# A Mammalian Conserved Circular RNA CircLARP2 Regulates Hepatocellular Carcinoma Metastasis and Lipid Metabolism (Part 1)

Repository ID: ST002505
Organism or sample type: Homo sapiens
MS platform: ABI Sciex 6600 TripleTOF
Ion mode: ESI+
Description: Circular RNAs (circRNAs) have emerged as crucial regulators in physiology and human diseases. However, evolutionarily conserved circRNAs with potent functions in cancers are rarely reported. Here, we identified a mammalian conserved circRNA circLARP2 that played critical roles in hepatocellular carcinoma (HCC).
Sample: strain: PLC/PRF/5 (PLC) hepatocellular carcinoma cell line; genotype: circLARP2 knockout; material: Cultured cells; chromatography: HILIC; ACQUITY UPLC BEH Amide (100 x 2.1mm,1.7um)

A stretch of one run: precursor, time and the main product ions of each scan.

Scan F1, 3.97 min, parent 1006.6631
strong (>30%): 928.501

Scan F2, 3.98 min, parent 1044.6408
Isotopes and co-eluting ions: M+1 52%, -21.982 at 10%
strong (>30%): 1044.648
weak (<5%): 1006.613 1006.684

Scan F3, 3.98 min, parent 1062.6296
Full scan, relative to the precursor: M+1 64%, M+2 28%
strong (>30%): 1062.628
medium (5-30%): 1044.634
weak (<5%): 1044.580 1044.657 1044.702

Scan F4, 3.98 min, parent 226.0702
strong (>30%): 46.061 79.060 84.062 120.062 157.085

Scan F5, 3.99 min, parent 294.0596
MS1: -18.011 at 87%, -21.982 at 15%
strong (>30%): 46.065 84.040 85.044 86.060 104.050 105.061 122.025 147.045 164.045 165.067 183.084

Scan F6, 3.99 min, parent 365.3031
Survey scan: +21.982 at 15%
strong (>30%): 57.029 81.064 83.082 93.068 95.078 95.091 111.121 129.045 133.109 168.067 348.143 365.300

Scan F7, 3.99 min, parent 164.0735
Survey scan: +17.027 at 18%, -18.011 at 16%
strong (>30%): 61.008 109.052 119.035 119.060

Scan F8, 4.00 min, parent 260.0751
strong (>30%): 216.045 260.078
medium (5-30%): 70.062 116.107 128.984 216.028

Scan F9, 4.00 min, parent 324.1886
strong (>30%): 103.084 211.079 211.100 266.047

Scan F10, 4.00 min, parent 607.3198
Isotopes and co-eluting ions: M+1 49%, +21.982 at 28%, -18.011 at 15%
strong (>30%): 155.007 291.274 365.284 365.316 589.295
medium (5-30%): 135.120 273.256 311.140 317.050 317.065 435.313

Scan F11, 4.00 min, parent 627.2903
strong (>30%): 155.012 293.227 311.232 311.257 367.331 385.274 447.289 465.232

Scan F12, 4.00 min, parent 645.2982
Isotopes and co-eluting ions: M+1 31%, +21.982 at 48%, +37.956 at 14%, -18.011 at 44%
strong (>30%): 645.303
medium (5-30%): 283.014 287.002 385.255 385.274 465.232 465.277 627.304 643.302
weak (<5%): 264.994 265.010 282.997 293.222 311.252 367.288 385.291 403.265 463.233 465.195 627.276 627.314
